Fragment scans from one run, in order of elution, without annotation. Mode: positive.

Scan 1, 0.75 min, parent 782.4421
80.9476, Intensität 393
82.9446, Intensität 150
138.9065, Intensität 96
196.8650, Intensität 321
198.8620, Intensität 408
200.8590, Intensität 86
254.8236, Intensität 581
256.8206, Intensität 1000
258.8176, Intensität 372
312.7823, Intensität 62
314.7790, Intensität 158
316.7765, Intensität 91
372.7380, Intensität 72
374.7329, Intensität 61

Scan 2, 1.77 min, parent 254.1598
58.0553, Intensität 525
87.0436, Intensität 586
95.9686, Intensität 534
147.1542, Intensität 527
151.2001, Intensität 478
158.8109, Intensität 514
163.0959, Intensität 918
169.8606, Intensität 518
194.0450, Intensität 487
195.1119, Intensität 914
208.0958, Intensität 1000
236.0912, Intensität 748
236.1275, Intensität 495
236.1647, Intensität 840

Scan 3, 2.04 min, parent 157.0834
53.9385, Intensität 17
97.0282, Intensität 27
97.0640, Intensität 23
98.9766, Intensität 17
111.0428, Intensität 43
113.0225, Intensität 52
115.9633, Intensität 31
126.9549, Intensität 66
129.0687, Intensität 51
133.9489, Intensität 44
142.0771, Intensität 105
144.9647, Intensität 49
151.9588, Intensität 35
157.0834, Intensität 1000

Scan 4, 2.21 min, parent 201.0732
125.0602, Intensität 35
145.0642, Intensität 86
145.1009, Intensität 77
146.8345, Intensität 36
159.0814, Intensität 64
173.0602, Intensität 63
173.0955, Intensität 117
177.0701, Intensität 125
183.0791, Intensität 39
201.0759, Intensität 1000

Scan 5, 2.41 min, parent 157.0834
58.0387, Intensität 21
99.0068, Intensität 30
113.0223, Intensität 45
113.9861, Intensität 21
115.9635, Intensität 22
123.9651, Intensität 21
126.9540, Intensität 49
129.0688, Intensität 55
133.9490, Intensität 35
133.9741, Intensität 22
142.0778, Intensität 85
144.9660, Intensität 71
151.9597, Intensität 44
157.0838, Intensität 1000

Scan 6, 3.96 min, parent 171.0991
81.9855, Intensität 12
89.0701, Intensität 26
104.9657, Intensität 11
128.0613, Intensität 34
133.0526, Intensität 11
143.0852, Intensität 58
156.0931, Intensität 45
171.0987, Intensität 1000

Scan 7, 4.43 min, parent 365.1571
122.0710, Intensität 40
207.0530, Intensität 54
233.0696, Intensität 65
251.0800, Intensität 65
255.1009, Intensität 32
265.1113, Intensität 31
277.0951, Intensität 98
287.0651, Intensität 59
301.1089, Intensität 48
319.1268, Intensität 63
321.1192, Intensität 112
347.1185, Intensität 63
347.1652, Intensität 285
365.1569, Intensität 1000

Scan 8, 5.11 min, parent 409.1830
163.0279, Intensität 14
205.0915, Intensität 18
207.0542, Intensität 73
233.0696, Intensität 151
251.0803, Intensität 126
259.0845, Intensität 40
273.1114, Intensität 11
277.0957, Intensität 141
303.1135, Intensität 39
321.1217, Intensität 86
347.1383, Intensität 12
365.1481, Intensität 132
391.1541, Intensität 15
409.1824, Intensität 1000

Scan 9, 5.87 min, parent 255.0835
97.9925, Intensität 71
159.0795, Intensität 74
163.0742, Intensität 104
181.0992, Intensität 71
185.0957, Intensität 71
186.1265, Intensität 74
195.1162, Intensität 67
199.0735, Intensität 76
209.0952, Intensität 115
209.1320, Intensität 127
213.0896, Intensität 92
213.1262, Intensität 76
227.1052, Intensität 180
255.0807, Intensität 1000

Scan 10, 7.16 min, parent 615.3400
614.3423, Intensität 173
615.3449, Intensität 1000

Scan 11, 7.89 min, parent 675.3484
154.1410, Intensität 45
176.1069, Intensität 1000
177.1136, Intensität 130
206.1176, Intensität 177
232.7369, Intensität 38
234.1115, Intensität 81
263.3155, Intensität 41
301.1057, Intensität 43
327.2480, Intensität 39
359.2523, Intensität 39
436.2796, Intensität 39
440.7480, Intensität 38
601.3470, Intensität 713
675.3474, Intensität 462

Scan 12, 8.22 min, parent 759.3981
52.0363, Intensität 62
72.1007, Intensität 112
79.9888, Intensität 66
117.1294, Intensität 55
137.1543, Intensität 69
182.9834, Intensität 60
464.6864, Intensität 77
482.4167, Intensität 72
584.6315, Intensität 66
701.3992, Intensität 282
718.3128, Intensität 63
759.4000, Intensität 1000

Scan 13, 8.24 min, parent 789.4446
789.4442, Intensität 1000

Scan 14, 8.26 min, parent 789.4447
789.4440, Intensität 1000

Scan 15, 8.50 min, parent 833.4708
833.4708, Intensität 1000

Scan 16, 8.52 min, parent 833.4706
833.4711, Intensität 1000

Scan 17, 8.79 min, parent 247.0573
124.0864, Intensität 793
159.0801, Intensität 617
159.1162, Intensität 518
173.0957, Intensität 768
173.1319, Intensität 479
187.0744, Intensität 532
187.1107, Intensität 536
191.1073, Intensität 479
201.0902, Intensität 567
201.1275, Intensität 944
205.1220, Intensität 842
219.1185, Intensität 516
229.1211, Intensität 1000
232.0871, Intensität 466

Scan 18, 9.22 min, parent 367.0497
119.0489, Intensität 1000
166.0768, Intensität 135
178.9771, Intensität 89
182.0712, Intensität 86
182.1088, Intensität 327
195.0805, Intensität 116
197.9963, Intensität 105
198.1024, Intensität 94
254.0384, Intensität 154
258.0319, Intensität 105
272.0487, Intensität 172
273.0269, Intensität 140
286.0272, Intensität 95
344.0323, Intensität 90

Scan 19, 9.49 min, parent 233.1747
145.1000, Intensität 637
159.1151, Intensität 462
173.0970, Intensität 1000
173.1311, Intensität 625
177.0897, Intensität 386
187.0732, Intensität 456
187.1110, Intensität 655
187.1467, Intensität 725
191.1059, Intensität 457
205.1006, Intensität 464
205.1203, Intensität 606
215.0694, Intensität 374
215.1043, Intensität 500
218.1068, Intensität 576

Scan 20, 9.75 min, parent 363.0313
62.9871, Intensität 23
163.1094, Intensität 23
213.1639, Intensität 21
217.1207, Intensität 24
241.1214, Intensität 21
249.0887, Intensität 24
271.1687, Intensität 22
285.1092, Intensität 21
299.1619, Intensität 45
299.1961, Intensität 29
327.0514, Intensität 40
345.1296, Intensität 23
345.1671, Intensität 42
363.0313, Intensität 1000

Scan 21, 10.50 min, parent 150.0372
107.0725, Intensität 8
109.0105, Intensität 31
122.0315, Intensität 20
122.0963, Intensität 19
135.0678, Intensität 8
150.0370, Intensität 1000

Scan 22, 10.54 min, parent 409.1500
54.0624, Intensität 400
91.0289, Intensität 436
152.0148, Intensität 469
161.0950, Intensität 381
193.0487, Intensität 482
207.9755, Intensität 381
263.9457, Intensität 443
267.1344, Intensität 467
308.1357, Intensität 382
321.9667, Intensität 669
333.0740, Intensität 506
339.9775, Intensität 1000
351.1280, Intensität 473
397.0435, Intensität 389

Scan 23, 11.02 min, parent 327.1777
71.9029, Intensität 19
89.0590, Intensität 48
133.0844, Intensität 29
153.0685, Intensität 41
160.0830, Intensität 31
204.0549, Intensität 20
211.0751, Intensität 20
228.0912, Intensität 20
233.0349, Intensität 64
239.1419, Intensität 33
251.0466, Intensität 51
255.1555, Intensität 31
281.1525, Intensität 39
327.1778, Intensität 1000

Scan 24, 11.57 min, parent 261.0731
96.8624, Intensität 9
112.9326, Intensität 9
125.8722, Intensität 9
135.0805, Intensität 9
149.1848, Intensität 9
173.0947, Intensität 14
173.1309, Intensität 14
187.1111, Intensität 15
201.0912, Intensität 16
201.1264, Intensität 15
203.0697, Intensität 23
215.1056, Intensität 9
215.1425, Intensität 17
261.0719, Intensität 1000

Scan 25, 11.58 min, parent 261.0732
80.0426, Intensität 8
109.9965, Intensität 8
147.0795, Intensität 8
149.0954, Intensität 8
159.1167, Intensität 9
187.0748, Intensität 9
201.1262, Intensität 9
203.0693, Intensität 16
215.1429, Intensität 16
228.7581, Intensität 8
243.1357, Intensität 15
246.1393, Intensität 12
253.9376, Intensität 9
261.0721, Intensität 1000

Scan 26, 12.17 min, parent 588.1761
142.0071, Intensität 52
160.0179, Intensität 54
172.0179, Intensität 187
186.0334, Intensität 63
192.0073, Intensität 57
193.0490, Intensität 73
198.1144, Intensität 68
216.0438, Intensität 180
234.0548, Intensität 170
246.0553, Intensität 94
247.0624, Intensität 212
264.0650, Intensität 1000
265.0728, Intensität 67
288.0540, Intensität 65

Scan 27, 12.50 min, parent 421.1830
113.8558, Intensität 12
139.0722, Intensität 35
149.0230, Intensität 111
150.0909, Intensität 11
165.1359, Intensität 10
171.0059, Intensität 14
189.0542, Intensität 15
193.0482, Intensität 22
207.0649, Intensität 41
255.1557, Intensität 50
305.0616, Intensität 477
305.0977, Intensität 693
306.0685, Intensität 17
421.1873, Intensität 1000

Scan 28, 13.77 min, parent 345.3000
62.9346, Intensität 24
74.1061, Intensität 31
110.9080, Intensität 24
124.9026, Intensität 27
150.8912, Intensität 27
171.7985, Intensität 30
203.1066, Intensität 27
230.0726, Intensität 24
240.2317, Intensität 356
241.2354, Intensität 541
242.2384, Intensität 1000
246.9277, Intensität 27
247.0051, Intensität 27
311.7516, Intensität 29

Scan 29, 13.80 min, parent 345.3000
88.0681, Intensität 60
98.0607, Intensität 55
147.0811, Intensität 59
162.0099, Intensität 61
179.0298, Intensität 73
240.2310, Intensität 416
241.2348, Intensität 543
242.2388, Intensität 1000
273.1693, Intensität 75

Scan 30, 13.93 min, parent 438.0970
149.0230, Intensität 526
220.9528, Intensität 332
256.9743, Intensität 528
265.9508, Intensität 725
273.9762, Intensität 333
276.0074, Intensität 698
283.9613, Intensität 668
294.0187, Intensität 839
301.9715, Intensität 781
309.0054, Intensität 1000
310.0138, Intensität 598
324.0290, Intensität 777
325.0368, Intensität 905
342.0393, Intensität 564

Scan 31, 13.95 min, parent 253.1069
72.0707, Intensität 95
96.9784, Intensität 107
149.0234, Intensität 655
167.0338, Intensität 678
198.9029, Intensität 116
207.1161, Intensität 150
207.1353, Intensität 115
208.0961, Intensität 290
210.0764, Intensität 414
211.0794, Intensität 1000
211.1111, Intensität 104
235.1113, Intensität 162
245.8426, Intensität 101
250.0556, Intensität 88

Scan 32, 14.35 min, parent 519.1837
149.0233, Intensität 1000
189.0549, Intensität 238
193.0497, Intensität 395
206.1184, Intensität 47
207.0652, Intensität 538
255.0857, Intensität 254
295.1180, Intensität 356
305.1000, Intensität 209
341.0648, Intensität 76
385.0916, Intensität 48
403.1001, Intensität 243
403.1723, Intensität 711
421.1795, Intensität 94
519.1884, Intensität 630

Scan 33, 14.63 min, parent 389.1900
82.1084, Intensität 23
95.1208, Intensität 22
105.0696, Intensität 1000
106.0729, Intensität 589
107.0762, Intensität 148
128.8932, Intensität 24
177.0753, Intensität 22
181.0996, Intensität 25
190.2272, Intensität 26
197.0551, Intensität 24
205.7817, Intensität 22
281.7296, Intensität 24
341.7538, Intensität 22
348.8849, Intensität 26

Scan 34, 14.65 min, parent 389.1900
105.0696, Intensität 1000
106.0729, Intensität 637
107.0761, Intensität 208
143.1691, Intensität 58
144.8447, Intensität 47
152.1188, Intensität 48
238.1119, Intensität 49
256.0662, Intensität 51
349.9541, Intensität 56

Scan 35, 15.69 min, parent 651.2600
106.8899, Intensität 18
160.0471, Intensität 13
180.2282, Intensität 14
221.9354, Intensität 14
283.0395, Intensität 16
308.0893, Intensität 29
336.1206, Intensität 671
337.1240, Intensität 1000
338.1263, Intensität 659
503.1685, Intensität 15
578.9651, Intensität 16

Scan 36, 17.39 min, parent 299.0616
99.0908, Intensität 1000
100.0406, Intensität 363
101.0236, Intensität 377
105.9943, Intensität 467
114.8406, Intensität 399
169.9036, Intensität 419
225.1256, Intensität 453
240.2306, Intensität 938
247.0403, Intensität 591
253.1212, Intensität 421
257.1541, Intensität 399
282.2599, Intensität 401
285.0271, Intensität 782
297.0380, Intensität 403

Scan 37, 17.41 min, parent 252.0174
58.0848, Intensität 263
106.0645, Intensität 324
108.0044, Intensität 294
113.9478, Intensität 287
172.1295, Intensität 344
181.2257, Intensität 303
229.0000, Intensität 1000
247.0103, Intensität 637

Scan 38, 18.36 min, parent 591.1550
139.0727, Intensität 106
155.0676, Intensität 85
197.1146, Intensität 47
213.1096, Intensität 119
271.1501, Intensität 30
313.1994, Intensität 61
329.1932, Intensität 98
371.2400, Intensität 229
387.2351, Intensität 39
407.2148, Intensität 41
427.2661, Intensität 64
429.2819, Intensität 1000
499.1539, Intensität 69
591.1540, Intensität 140

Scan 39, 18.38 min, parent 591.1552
139.0729, Intensität 90
155.0679, Intensität 69
197.1150, Intensität 42
213.1096, Intensität 110
271.1520, Intensität 29
313.1980, Intensität 66
329.1933, Intensität 79
371.2407, Intensität 226
387.2344, Intensität 42
407.2141, Intensität 48
427.2668, Intensität 68
429.2820, Intensität 1000
499.1517, Intensität 69
591.1548, Intensität 156

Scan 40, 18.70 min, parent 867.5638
54.9434, Intensität 34
61.9562, Intensität 34
86.0039, Intensität 35
226.9984, Intensität 33
287.1483, Intensität 62
331.2074, Intensität 54
345.1891, Intensität 80
385.2171, Intensität 60
389.2510, Intensität 50
403.2337, Intensität 62
443.2595, Intensität 58
795.5402, Intensität 1000
796.5428, Intensität 283
867.5618, Intensität 948

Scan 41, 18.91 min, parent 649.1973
139.0727, Intensität 132
155.0678, Intensität 86
213.1100, Intensität 53
255.1561, Intensität 45
271.1517, Intensität 82
371.2402, Intensität 55
387.2347, Intensität 71
429.2809, Intensität 158
445.2774, Intensität 43
465.2609, Intensität 40
485.3069, Intensität 73
487.3238, Intensität 1000
557.1952, Intensität 45
649.1978, Intensität 148

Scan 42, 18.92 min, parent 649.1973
139.0730, Intensität 127
155.0678, Intensität 91
213.1095, Intensität 62
255.1555, Intensität 52
271.1511, Intensität 91
329.1922, Intensität 45
371.2399, Intensität 63
387.2356, Intensität 85
429.2820, Intensität 217
465.2580, Intensität 37
485.3087, Intensität 70
487.3238, Intensität 1000
557.1945, Intensität 59
649.1959, Intensität 130

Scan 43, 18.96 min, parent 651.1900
139.0727, Intensität 120
155.0676, Intensität 81
213.1098, Intensität 76
271.1520, Intensität 98
371.2401, Intensität 60
387.2355, Intensität 81
429.2809, Intensität 210
445.2765, Intensität 42
467.2551, Intensität 36
485.3114, Intensität 60
487.3232, Intensität 1000
489.3283, Intensität 155
557.1948, Intensität 69
651.1958, Intensität 128

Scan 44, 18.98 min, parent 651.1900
139.0728, Intensität 118
155.0680, Intensität 105
213.1098, Intensität 80
255.1563, Intensität 68
271.1519, Intensität 80
329.1938, Intensität 53
371.2382, Intensität 43
387.2361, Intensität 64
429.2810, Intensität 206
467.2554, Intensität 48
485.3101, Intensität 67
487.3240, Intensität 1000
489.3304, Intensität 151
651.1948, Intensität 127

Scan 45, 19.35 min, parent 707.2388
139.0732, Intensität 155
186.1207, Intensität 43
213.1112, Intensität 108
271.1535, Intensität 71
329.1953, Intensität 64
429.2810, Intensität 71
445.2762, Intensität 66
487.3253, Intensität 281
523.2964, Intensität 70
543.3495, Intensität 52
545.3655, Intensität 1000
548.5333, Intensität 43
599.3837, Intensität 43
707.2314, Intensität 118

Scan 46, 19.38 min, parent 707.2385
139.0730, Intensität 168
155.0676, Intensität 72
197.1152, Intensität 79
213.1092, Intensität 101
271.1514, Intensität 57
313.1979, Intensität 57
329.1920, Intensität 61
387.2346, Intensität 56
445.2754, Intensität 68
487.3245, Intensität 225
523.2985, Intensität 49
543.3489, Intensität 71
545.3653, Intensität 1000
707.2381, Intensität 151

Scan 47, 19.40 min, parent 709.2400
139.0726, Intensität 139
155.0671, Intensität 92
213.1089, Intensität 139
271.1513, Intensität 62
313.1964, Intensität 65
329.1915, Intensität 101
387.2319, Intensität 52
429.2794, Intensität 51
487.3240, Intensität 199
525.2987, Intensität 58
545.3655, Intensität 1000
547.3704, Intensität 191
581.3253, Intensität 55
709.2308, Intensität 157

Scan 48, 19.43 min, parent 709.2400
139.0729, Intensität 161
155.0674, Intensität 107
213.1089, Intensität 109
271.1508, Intensität 56
313.1989, Intensität 56
329.1922, Intensität 77
387.2347, Intensität 65
445.2757, Intensität 91
487.3229, Intensität 255
525.3046, Intensität 56
543.3488, Intensität 88
545.3647, Intensität 1000
547.3698, Intensität 198
709.2320, Intensität 163

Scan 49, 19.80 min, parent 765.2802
139.0731, Intensität 234
155.0676, Intensität 215
213.1090, Intensität 107
271.1523, Intensität 180
329.1966, Intensität 62
371.2402, Intensität 86
387.2344, Intensität 91
487.3253, Intensität 135
503.3172, Intensität 98
526.4308, Intensität 60
545.3665, Intensität 282
601.3846, Intensität 67
603.4076, Intensität 1000
765.2810, Intensität 224

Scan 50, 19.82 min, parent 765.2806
139.0726, Intensität 228
155.0676, Intensität 119
213.1084, Intensität 139
255.1572, Intensität 60
271.1507, Intensität 146
329.1920, Intensität 74
387.2345, Intensität 99
445.2798, Intensität 83
487.3232, Intensität 94
503.3191, Intensität 104
545.3638, Intensität 280
601.3904, Intensität 91
603.4070, Intensität 1000
765.2799, Intensität 155

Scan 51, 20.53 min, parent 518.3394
69.8934, Intensität 70
92.1198, Intensität 70
94.0208, Intensität 67
149.8394, Intensität 68
159.1538, Intensität 78
170.9425, Intensität 64
210.0147, Intensität 74
267.7645, Intensität 67
272.0805, Intensität 73
305.0924, Intensität 114
361.1566, Intensität 1000
383.2961, Intensität 74
417.2188, Intensität 496
455.5109, Intensität 74

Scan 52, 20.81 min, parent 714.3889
83.0488, Intensität 155
181.0257, Intensität 286
189.0307, Intensität 89
227.0462, Intensität 96
241.0623, Intensität 33
245.0932, Intensität 121
257.0552, Intensität 31
283.1092, Intensität 179
313.1195, Intensität 509
353.1879, Intensität 30
369.1820, Intensität 1000
383.1983, Intensität 34
557.2055, Intensität 181
613.2667, Intensität 121

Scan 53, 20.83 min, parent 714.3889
83.0490, Intensität 154
175.0163, Intensität 26
181.0260, Intensität 268
189.0312, Intensität 59
227.0464, Intensität 80
245.0941, Intensität 96
257.0571, Intensität 54
283.1090, Intensität 158
313.1199, Intensität 457
369.1825, Intensität 1000
383.1986, Intensität 30
501.1450, Intensität 33
557.2073, Intensität 179
613.2646, Intensität 95

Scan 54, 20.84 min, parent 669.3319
83.0489, Intensität 258
169.1684, Intensität 62
175.0140, Intensität 74
181.0257, Intensität 807
189.0309, Intensität 254
227.0445, Intensität 178
241.0606, Intensität 87
245.0915, Intensität 164
283.1092, Intensität 210
313.1199, Intensität 706
327.1371, Intensität 80
369.1823, Intensität 1000
465.6882, Intensität 73
557.2014, Intensität 90

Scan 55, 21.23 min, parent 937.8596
197.0111, Intensität 161
198.9904, Intensität 110
213.0061, Intensität 262
214.9853, Intensität 323
217.0012, Intensität 44
223.0277, Intensität 35
229.0011, Intensität 1000
230.9799, Intensität 133
231.0164, Intensität 53
232.9963, Intensität 276
247.0114, Intensität 423
248.9905, Intensität 238
253.3178, Intensität 36
343.8115, Intensität 38

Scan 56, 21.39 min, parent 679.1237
103.0534, Intensität 148
107.0482, Intensität 51
131.0490, Intensität 1000
149.1240, Intensität 43
168.9005, Intensität 43
240.0902, Intensität 44
276.9026, Intensität 132
298.0339, Intensität 70
300.0299, Intensität 97
401.9111, Intensität 43
414.8717, Intensität 55
422.7687, Intensität 45
503.7267, Intensität 50
563.0295, Intensität 73

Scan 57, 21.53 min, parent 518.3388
75.9529, Intensität 80
132.0319, Intensität 82
193.0475, Intensität 105
239.7255, Intensität 85
265.0128, Intensität 84
305.0936, Intensität 109
322.2845, Intensität 94
347.0880, Intensität 93
361.1565, Intensität 1000
379.9813, Intensität 140
417.2186, Intensität 645
457.4871, Intensität 91
484.0301, Intensität 98
492.0062, Intensität 95

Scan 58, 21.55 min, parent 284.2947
62.0862, Intensität 6
284.2954, Intensität 1000

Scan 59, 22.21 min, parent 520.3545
109.9917, Intensität 61
114.1516, Intensität 72
185.0281, Intensität 59
251.0468, Intensität 132
262.8645, Intensität 67
266.0328, Intensität 64
268.7525, Intensität 75
272.2608, Intensität 61
307.1089, Intensität 734
327.0070, Intensität 74
343.7934, Intensität 60
363.0824, Intensität 64
363.1712, Intensität 1000
417.8211, Intensität 67

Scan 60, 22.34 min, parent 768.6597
68.8818, Intensität 46
69.0693, Intensität 48
97.1003, Intensität 116
108.8476, Intensität 42
110.0037, Intensität 47
111.1158, Intensität 73
125.8736, Intensität 48
126.0547, Intensität 357
348.3237, Intensität 143
358.3068, Intensität 84
376.3204, Intensität 1000
645.2964, Intensität 42
699.4957, Intensität 49
768.6567, Intensität 142

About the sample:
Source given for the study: environmental samples
MS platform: Q Exactive
Preparation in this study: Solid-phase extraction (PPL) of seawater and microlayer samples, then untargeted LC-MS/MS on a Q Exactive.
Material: sea surface microlayer
Setting: seaspray mesocosm
Extract: solid-phase extraction (PPL)
Dataset: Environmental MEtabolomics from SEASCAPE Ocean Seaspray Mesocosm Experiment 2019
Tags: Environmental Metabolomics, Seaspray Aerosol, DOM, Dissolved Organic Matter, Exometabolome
